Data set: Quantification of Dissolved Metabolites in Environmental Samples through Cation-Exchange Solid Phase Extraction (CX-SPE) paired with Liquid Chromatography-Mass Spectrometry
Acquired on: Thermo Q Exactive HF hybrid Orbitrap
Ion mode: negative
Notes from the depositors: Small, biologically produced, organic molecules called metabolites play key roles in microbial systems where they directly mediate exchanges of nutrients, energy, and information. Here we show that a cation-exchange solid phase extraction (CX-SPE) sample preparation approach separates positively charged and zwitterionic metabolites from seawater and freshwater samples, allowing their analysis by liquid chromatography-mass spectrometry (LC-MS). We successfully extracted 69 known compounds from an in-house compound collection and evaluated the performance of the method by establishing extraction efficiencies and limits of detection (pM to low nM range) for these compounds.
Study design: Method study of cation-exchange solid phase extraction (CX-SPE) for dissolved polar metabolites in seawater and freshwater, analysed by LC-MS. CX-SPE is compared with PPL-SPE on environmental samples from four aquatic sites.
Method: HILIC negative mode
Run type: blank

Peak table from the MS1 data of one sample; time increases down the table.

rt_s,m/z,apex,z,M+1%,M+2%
153,123.019,4.8e4,-,-,-
153,142.040,4.7e4,-,-,-
153,115.029,4.4e4,-,-,-
154,215.082,3.9e4,-,-,-
154,139.975,3.7e4,-,-,-
155,200.057,4.4e4,-,-,-
155,208.043,3.7e4,-,-,-
155,178.062,3.7e4,-,-,-
156,154.998,4.4e4,-,-,-
157,114.935,2.7e5,-,-,-
158,114.019,9.6e4,-,-,-
158,111.008,4.1e4,-,-,-
164,196.065,1.1e5,-,-,-
165,129.030,5.0e4,-,-,-
166,122.035,1.7e5,-,-,-
166,79.029,6.6e4,-,-,-
169,127.003,6.2e4,-,-,-
169,61.027,5.8e4,-,-,-
169,136.998,4.4e4,-,-,-
170,227.186,5.8e4,-,-,-
170,143.993,4.1e4,-,-,-
171,93.972,1.3e5,-,-,-
171,121.954,1.2e5,-,-,-
171,95.951,1.2e5,-,-,-
171,312.012,7.7e4,-,-,-
171,140.964,5.4e4,-,-,-
171,173.927,4.4e4,-,-,-
172,205.867,2.3e5,-,-,-
172,214.833,1.8e5,-,-,-
172,136.862,1.4e5,-,-,-
172,216.830,6.7e4,-,-,-
172,173.828,6.3e4,-,-,-
173,169.833,3.3e5,-,-,-
173,167.836,2.9e5,-,-,-
173,203.869,2.3e5,-,-,-
173,125.899,2.1e5,-,-,-
173,171.831,1.8e5,-,-,-
173,212.834,1.5e5,-,-,-
173,348.870,1.0e5,-,-,-
173,426.839,7.1e4,-,-,-
173,560.877,6.6e4,-,-,-
173,105.935,5.9e4,-,-,-
173,428.838,5.1e4,-,-,-
174,61.116,1.4e5,-,-,-
174,127.896,8.5e4,-,-,-
174,221.801,5.5e4,-,-,-
174,225.796,5.0e4,-,-,-
175,177.078,3.3e5,-,-,-
175,108.056,3.2e5,-,-,-
175,65.997,3.0e5,-,-,-
175,134.864,2.9e5,-,-,-
175,138.066,2.8e5,-,-,-
175,162.067,2.8e5,-,-,-
175,107.024,2.7e5,-,-,-
175,108.019,2.6e5,-,-,-
175,175.062,2.5e5,-,-,-
175,135.067,2.4e5,-,-,-
175,173.083,2.4e5,-,-,-
175,93.008,2.3e5,-,-,-
175,146.072,2.3e5,-,-,-
175,97.040,2.2e5,-,-,-
175,162.078,2.2e5,-,-,-
175,123.067,2.1e5,-,-,-
175,67.029,2.0e5,-,-,-
175,134.071,2.0e5,-,-,-
175,149.046,1.9e5,-,-,-
175,69.008,1.7e5,-,-,-
175,161.083,1.7e5,-,-,-
175,160.062,1.4e5,-,-,-
175,346.872,1.4e5,-,-,-
175,216.089,1.3e5,-,-,-
175,125.035,1.3e5,-,-,-
175,74.024,1.3e5,-,-,-
175,94.029,1.2e5,-,-,-
175,165.077,1.2e5,-,-,-
175,146.035,1.1e5,-,-,-
175,135.030,9.7e4,-,-,-
175,122.071,8.8e4,-,-,-
175,117.045,8.2e4,-,-,-
175,117.019,8.2e4,-,-,-
175,148.062,8.0e4,-,-,-
175,223.798,7.3e4,-,-,-
175,130.930,7.2e4,-,-,-
175,149.083,7.1e4,-,-,-
175,188.057,6.8e4,-,-,-
175,94.040,6.8e4,-,-,-
175,201.089,6.4e4,-,-,-
175,140.046,6.4e4,-,-,-
175,150.030,5.7e4,-,-,-
175,200.057,5.5e4,-,-,-
175,115.050,5.3e4,-,-,-
175,187.073,5.2e4,-,-,-
175,193.073,4.4e4,-,-,-
175,176.057,4.3e4,-,-,-
175,178.062,4.1e4,-,-,-
176,84.044,6.1e4,-,-,-
177,61.027,7.6e4,-,-,-
177,147.030,5.5e4,-,-,-
177,138.859,4.1e4,-,-,-
177,166.014,3.8e4,-,-,-
178,144.056,2.5e5,-,-,-
178,198.078,1.7e5,-,-,-
178,190.073,1.3e5,-,-,-
178,158.072,1.0e5,-,-,-
178,211.074,8.7e4,-,-,-
178,227.105,8.3e4,-,-,-
178,237.090,7.1e4,-,-,-
178,176.094,5.3e4,-,-,-
178,157.991,5.0e4,-,-,-
178,252.101,4.8e4,-,-,-
178,96.044,4.4e4,-,-,-
178,189.089,4.3e4,-,-,-
178,205.042,4.2e4,-,-,-
178,242.105,4.0e4,-,-,-
178,61.005,4.0e4,-,-,-
178,229.084,4.0e4,-,-,-
178,155.035,3.7e4,-,-,-
179,228.070,5.7e4,-,-,-
179,229.145,5.6e4,-,-,-
179,82.960,4.8e4,-,-,-
179,153.030,3.8e4,-,-,-
179,221.154,5.5e4,-,-,-
179,170.082,3.8e4,-,-,-
179,151.051,3.7e4,-,-,-
180,127.039,1.6e5,-,-,-
181,61.116,1.7e5,-,-,-
181,211.276,5.9e4,-,-,-
181,212.878,5.7e4,-,-,-
182,90.009,2.6e5,-,-,-
182,83.049,6.4e4,-,-,-
182,122.024,5.5e4,-,-,-
183,136.051,2.7e5,-,-,-
183,122.035,1.6e5,-,-,-
183,61.002,8.4e4,-,-,-
183,265.157,4.4e4,-,-,-
184,121.971,6.0e4,-,-,-
184,134.055,3.9e4,-,-,-
184,124.001,3.7e4,-,-,-
186,167.053,1.1e5,-,-,-
186,88.003,9.6e4,-,-,-
187,122.035,1.4e5,-,-,-
187,185.154,4.2e4,-,-,-
187,386.183,3.9e4,-,-,-
188,114.068,6.8e4,-,-,-
188,182.997,3.7e4,-,-,-
189,164.986,2.1e5,-,-,-
189,212.132,7.5e4,-,-,-
189,130.057,5.9e4,-,-,-
189,85.003,4.3e4,-,-,-
189,61.004,4.2e4,-,-,-
190,196.910,1.0e5,-,-,-
190,128.054,1.0e5,-,-,-
190,229.018,8.8e4,-,-,-
190,128.009,7.5e4,-,-,-
190,226.010,4.6e4,-,-,-
191,115.075,2.6e5,-,-,-
191,126.952,1.3e5,-,-,-
191,169.053,8.8e4,-,-,-
191,126.904,6.5e4,-,-,-
193,213.023,1.8e5,-,-,-
193,116.024,1.8e5,-,-,-
193,89.013,1.6e5,-,-,-
193,210.078,1.1e5,-,-,-
193,191.094,9.3e4,-,-,-
193,201.089,5.5e4,-,-,-
193,193.073,5.2e4,-,-,-
193,261.114,3.9e4,-,-,-
194,186.078,3.3e5,-,-,-
194,122.035,3.0e5,-,-,-
194,144.056,2.5e5,-,-,-
194,146.072,2.3e5,-,-,-
194,177.078,2.2e5,-,-,-
194,93.008,2.2e5,-,-,-
194,162.078,2.1e5,-,-,-
194,189.078,2.0e5,-,-,-
194,173.083,1.9e5,-,-,-
194,135.067,1.9e5,-,-,-
194,121.040,1.8e5,-,-,-
194,149.046,1.5e5,-,-,-
194,160.051,1.3e5,-,-,-
194,183.067,1.3e5,-,-,-
194,135.056,1.2e5,-,-,-
194,133.040,1.2e5,-,-,-
194,167.053,1.1e5,-,-,-
194,161.046,1.1e5,-,-,-
194,158.046,1.0e5,-,-,-
194,188.094,9.9e4,-,-,-
194,119.024,8.2e4,-,-,-
194,228.089,8.2e4,-,-,-
194,237.090,7.9e4,-,-,-
194,95.060,7.8e4,-,-,-
194,155.035,7.5e4,-,-,-
194,188.057,7.1e4,-,-,-
194,142.040,7.0e4,-,-,-
194,230.105,6.3e4,-,-,-
194,176.082,6.1e4,-,-,-
194,229.084,5.9e4,-,-,-
194,227.058,5.9e4,-,-,-
194,199.062,5.6e4,-,-,-
194,189.089,5.6e4,-,-,-
